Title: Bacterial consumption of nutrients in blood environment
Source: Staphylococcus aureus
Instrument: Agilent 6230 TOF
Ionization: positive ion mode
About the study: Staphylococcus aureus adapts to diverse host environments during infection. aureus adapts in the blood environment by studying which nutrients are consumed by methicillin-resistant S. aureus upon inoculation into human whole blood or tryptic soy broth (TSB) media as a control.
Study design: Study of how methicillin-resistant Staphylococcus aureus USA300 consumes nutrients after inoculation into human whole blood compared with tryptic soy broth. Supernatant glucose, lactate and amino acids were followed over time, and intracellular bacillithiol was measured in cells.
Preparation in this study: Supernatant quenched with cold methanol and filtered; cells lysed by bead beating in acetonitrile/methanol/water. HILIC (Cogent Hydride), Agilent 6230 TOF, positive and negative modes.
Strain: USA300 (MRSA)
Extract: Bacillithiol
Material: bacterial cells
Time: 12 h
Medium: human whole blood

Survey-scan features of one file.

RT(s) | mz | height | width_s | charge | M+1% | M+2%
665 | 322.204 | 1.4e4 | 5 | - | - | -
665 | 295.215 | 8.9e3 | 51 | - | - | -
666 | 258.906 | 2.2e4 | 45 | - | - | -
666 | 221.192 | 8.6e3 | 23 | - | - | -
668 | 327.604 | 1.6e4 | 11 | - | - | -
668 | 148.074 | 1.3e4 | 24 | - | - | -
668 | 654.190 | 7.7e3 | 6 | - | - | -
669 | 121.119 | 3.9e4 | 10 | - | - | -
669 | 326.894 | 1.3e4 | 44 | - | - | -
669 | 186.066 | 7.9e3 | 10 | - | - | -
671 | 394.881 | 9.7e3 | 43 | - | - | -
671 | 136.117 | 8.0e3 | 30 | - | - | -
672 | 116.113 | 3.2e4 | 27 | - | - | -
672 | 258.117 | 2.4e4 | 8 | - | - | -
673 | 242.932 | 2.3e4 | 50 | - | - | -
673 | 350.331 | 1.3e4 | 38 | - | - | -
675 | 108.951 | 8.6e3 | 64 | - | - | -
675 | 378.907 | 7.9e3 | 41 | - | - | -
676 | 157.050 | 1.4e4 | 22 | - | - | -
676 | 261.139 | 9.7e3 | 66 | - | - | -
676 | 157.080 | 9.5e3 | 13 | - | - | -
676 | 399.249 | 9.0e3 | 9 | - | - | -
676 | 166.108 | 8.4e3 | 5 | - | - | -
678 | 310.920 | 1.2e4 | 45 | - | - | -
678 | 170.130 | 1.1e4 | 14 | - | - | -
678 | 295.142 | 8.5e3 | 11 | - | - | -
678 | 255.107 | 8.2e3 | 8 | - | - | -
679 | 174.943 | 2.6e4 | 52 | - | - | -
680 | 164.997 | 3.4e4 | 63 | - | - | -
680 | 61.032 | 2.5e4 | 11 | - | - | -
680 | 95.068 | 1.5e4 | 21 | - | - | -
680 | 217.112 | 1.4e4 | 11 | - | - | -
680 | 371.264 | 1.0e4 | 36 | - | - | -
681 | 226.960 | 1.2e4 | 47 | - | - | -
681 | 309.135 | 8.2e3 | 4 | - | - | -
682 | 258.120 | 4.0e4 | 7 | - | - | -
682 | 265.180 | 1.9e4 | 13 | - | - | -
682 | 380.035 | 1.0e4 | 4 | - | - | -
683 | 258.116 | 4.1e4 | 6 | - | - | -
683 | 364.062 | 1.7e4 | 6 | - | - | -
683 | 281.115 | 1.2e4 | 8 | - | - | -
683 | 213.132 | 1.1e4 | 11 | - | - | -
683 | 297.143 | 9.3e3 | 17 | - | - | -
683 | 277.175 | 7.7e3 | 18 | - | - | -
684 | 208.635 | 1.3e4 | 7 | - | - | -
684 | 355.272 | 8.7e3 | 13 | - | - | -
684 | 394.253 | 8.1e3 | 64 | - | - | -
684 | 231.608 | 8.0e3 | 8 | - | - | -
685 | 269.112 | 2.2e4 | 14 | - | - | -
685 | 219.144 | 1.5e4 | 12 | - | - | -
685 | 114.097 | 1.2e4 | 14 | - | - | -
686 | 189.058 | 4.6e4 | 38 | - | - | -
686 | 109.079 | 1.8e4 | 20 | - | - | -
686 | 199.114 | 1.3e4 | 5 | - | - | -
686 | 199.158 | 8.4e3 | 14 | - | - | -
686 | 225.066 | 8.4e3 | 8 | - | - | -
687 | 205.124 | 3.0e4 | 8 | - | - | -
687 | 69.047 | 2.8e4 | 59 | - | - | -
687 | 233.087 | 1.0e4 | 20 | - | - | -
687 | 96.924 | 9.5e3 | 55 | - | - | -
687 | 251.113 | 8.0e3 | 16 | - | - | -
688 | 87.093 | 4.3e4 | 81 | - | - | -
688 | 182.145 | 2.1e4 | 18 | - | - | -
688 | 166.111 | 9.7e3 | 6 | - | - | -
689 | 265.177 | 1.9e4 | 29 | - | - | -
689 | 158.968 | 1.7e4 | 60 | - | - | -
689 | 311.138 | 1.5e4 | 21 | - | - | -
690 | 125.067 | 1.7e4 | 14 | - | - | -
690 | 210.119 | 9.4e3 | 11 | - | - | -
690 | 255.110 | 8.8e3 | 23 | - | - | -
690 | 305.171 | 7.8e3 | 8 | - | - | -
691 | 149.022 | 4.1e4 | 76 | - | - | -
691 | 397.225 | 2.0e4 | 24 | - | - | -
691 | 188.205 | 1.8e4 | 60 | - | - | -
691 | 142.118 | 1.7e4 | 38 | - | - | -
691 | 143.153 | 1.4e4 | 30 | - | - | -
691 | 435.207 | 1.1e4 | 388 | - | - | -
691 | 399.249 | 9.2e3 | 82 | - | - | -
691 | 309.134 | 9.1e3 | 10 | - | - | -
692 | 171.189 | 3.8e4 | 88 | - | - | -
692 | 179.100 | 3.0e4 | 25 | - | - | -
692 | 184.077 | 1.4e4 | 13 | - | - | -
692 | 165.111 | 1.3e4 | 21 | - | - | -
692 | 283.117 | 1.1e4 | 15 | - | - | -
692 | 177.144 | 1.0e4 | 26 | - | - | -
692 | 199.998 | 9.2e3 | 61 | - | - | -
692 | 251.119 | 8.9e3 | 9 | - | - | -
692 | 191.055 | 8.6e3 | 35 | - | - | -
692 | 385.295 | 8.1e3 | 27 | - | - | -
693 | 268.153 | 1.2e4 | 11 | - | - | -
693 | 174.093 | 1.0e4 | 10 | - | - | -
693 | 267.122 | 9.9e3 | 7 | - | - | -
694 | 143.121 | 2.9e4 | 48 | - | - | -
694 | 111.054 | 2.4e4 | 14 | - | - | -
694 | 182.141 | 2.0e4 | 24 | - | - | -
694 | 252.173 | 1.1e4 | 5 | - | - | -
694 | 86.096 | 1.1e4 | 59 | - | - | -
695 | 207.067 | 1.6e4 | 40 | - | - | -
695 | 131.576 | 1.5e4 | 14 | - | - | -
695 | 327.134 | 1.3e4 | 40 | - | - | -
696 | 287.102 | 1.1e4 | 23 | - | - | -
696 | 284.011 | 1.1e4 | 8 | - | - | -
696 | 251.116 | 9.2e3 | 8 | - | - | -
696 | 505.193 | 8.7e3 | 57 | - | - | -
696 | 351.996 | 8.5e3 | 11 | - | - | -
696 | 57.071 | 8.1e3 | 85 | - | - | -
697 | 268.035 | 1.2e4 | 13 | - | - | -
697 | 127.077 | 9.9e3 | 32 | - | - | -
697 | 341.151 | 7.8e3 | 9 | - | - | -
698 | 391.087 | 1.2e4 | 34 | - | - | -
698 | 225.062 | 1.0e4 | 21 | - | - | -
698 | 86.062 | 1.0e4 | 58 | - | - | -
698 | 357.227 | 8.0e3 | 6 | - | - | -
699 | 87.057 | 2.9e4 | 46 | - | - | -
699 | 311.144 | 1.6e4 | 43 | - | - | -
699 | 158.157 | 1.5e4 | 77 | - | - | -
699 | 170.131 | 1.5e4 | 9 | - | - | -
699 | 322.193 | 1.3e4 | 32 | - | - | -
699 | 293.169 | 1.1e4 | 28 | - | - | -
699 | 168.089 | 1.1e4 | 12 | - | - | -
699 | 57.024 | 9.7e3 | 89 | - | - | -
700 | 111.058 | 2.5e4 | 26 | - | - | -
700 | 155.128 | 2.0e4 | 43 | - | - | -
700 | 136.114 | 1.2e4 | 37 | - | - | -
700 | 722.302 | 1.1e4 | 10 | 1 | 39 | -
700 | 287.098 | 1.0e4 | 14 | - | - | -
700 | 430.254 | 1.0e4 | 96 | - | - | -
700 | 378.201 | 8.7e3 | 37 | - | - | -
700 | 151.093 | 8.5e3 | 6 | - | - | -
701 | 319.170 | 1.9e4 | 11 | - | - | -
701 | 166.102 | 1.1e4 | 12 | - | - | -
701 | 195.125 | 1.0e4 | 58 | - | - | -
701 | 353.140 | 8.7e3 | 31 | - | - | -
702 | 160.089 | 3.4e4 | 9 | - | - | -
702 | 393.079 | 1.5e4 | 12 | - | - | -
702 | 165.108 | 1.2e4 | 22 | - | - | -
702 | 241.079 | 1.1e4 | 14 | - | - | -
702 | 277.165 | 1.0e4 | 9 | - | - | -
702 | 284.008 | 9.4e3 | 12 | - | - | -
702 | 196.038 | 7.9e3 | 9 | - | - | -
703 | 200.045 | 4.9e4 | 9 | - | - | -
703 | 405.115 | 2.3e4 | 65 | - | - | -
703 | 219.090 | 1.5e4 | 12 | - | - | -
703 | 215.130 | 1.5e4 | 45 | - | - | -
703 | 377.099 | 1.4e4 | 9 | - | - | -
703 | 231.995 | 1.1e4 | 12 | - | - | -
703 | 273.169 | 1.0e4 | 22 | - | - | -
703 | 195.044 | 9.1e3 | 8 | - | - | -
703 | 236.108 | 8.6e3 | 10 | - | - | -
704 | 355.287 | 1.1e4 | 18 | - | - | -
704 | 370.095 | 1.0e4 | 4 | - | - | -
704 | 261.133 | 9.5e3 | 13 | - | - | -
705 | 369.227 | 1.6e4 | 18 | - | - | -
705 | 148.132 | 1.4e4 | 49 | - | - | -
706 | 169.089 | 2.2e4 | 57 | - | - | -
706 | 266.163 | 1.9e4 | 42 | - | - | -
706 | 245.053 | 9.9e3 | 9 | - | - | -
706 | 209.014 | 8.6e3 | 7 | - | - | -
706 | 279.152 | 7.7e3 | 6 | - | - | -
707 | 78.092 | 2.8e4 | 83 | - | - | -
708 | 213.087 | 1.5e4 | 8 | - | - | -
708 | 292.203 | 1.4e4 | 8 | - | - | -
708 | 492.321 | 7.7e3 | 9 | - | - | -
709 | 193.039 | 3.2e4 | 10 | - | - | -
709 | 473.345 | 1.4e4 | 16 | 2 | 44 | -
709 | 415.056 | 1.4e4 | 7 | - | - | -
709 | 210.117 | 1.0e4 | 35 | - | - | -
709 | 201.182 | 9.6e3 | 8 | - | - | -
709 | 193.100 | 8.3e3 | 14 | - | - | -
709 | 241.167 | 7.8e3 | 7 | - | - | -
710 | 177.065 | 3.6e4 | 10 | - | - | -
710 | 309.159 | 2.2e4 | 7 | - | - | -
710 | 541.271 | 9.5e3 | 9 | - | - | -
710 | 218.094 | 9.4e3 | 9 | - | - | -
710 | 296.135 | 8.8e3 | 6 | - | - | -
710 | 233.164 | 8.6e3 | 11 | - | - | -
710 | 385.294 | 8.6e3 | 14 | - | - | -
711 | 135.105 | 3.1e4 | 15 | - | - | -
711 | 499.238 | 2.5e4 | 13 | - | - | -
711 | 323.174 | 1.9e4 | 5 | - | - | -
711 | 361.132 | 1.7e4 | 5 | - | - | -
711 | 485.252 | 1.4e4 | 9 | - | - | -
711 | 823.314 | 1.0e4 | 95 | 1 | 55 | -
711 | 435.209 | 9.7e3 | 32 | - | - | -
711 | 223.157 | 9.1e3 | 6 | - | - | -
711 | 507.224 | 8.6e3 | 17 | - | - | -
711 | 271.115 | 8.4e3 | 8 | - | - | -
712 | 513.245 | 3.5e4 | 4 | - | - | -
712 | 681.326 | 1.6e4 | 4 | - | - | -
712 | 71.066 | 1.3e4 | 16 | - | - | -
712 | 301.189 | 1.1e4 | 4 | - | - | -
712 | 415.292 | 9.7e3 | 64 | - | - | -
712 | 502.260 | 8.2e3 | 14 | - | - | -
713 | 520.256 | 1.9e4 | 6 | 2 | 49 | -
713 | 188.193 | 1.4e4 | 5 | - | - | -
713 | 612.284 | 1.3e4 | 7 | - | - | -
713 | 517.254 | 1.1e4 | 26 | - | - | -
713 | 443.143 | 1.0e4 | 4 | - | - | -
714 | 427.160 | 1.4e4 | 10 | - | - | -
714 | 722.370 | 1.1e4 | 12 | 2 | 50 | -
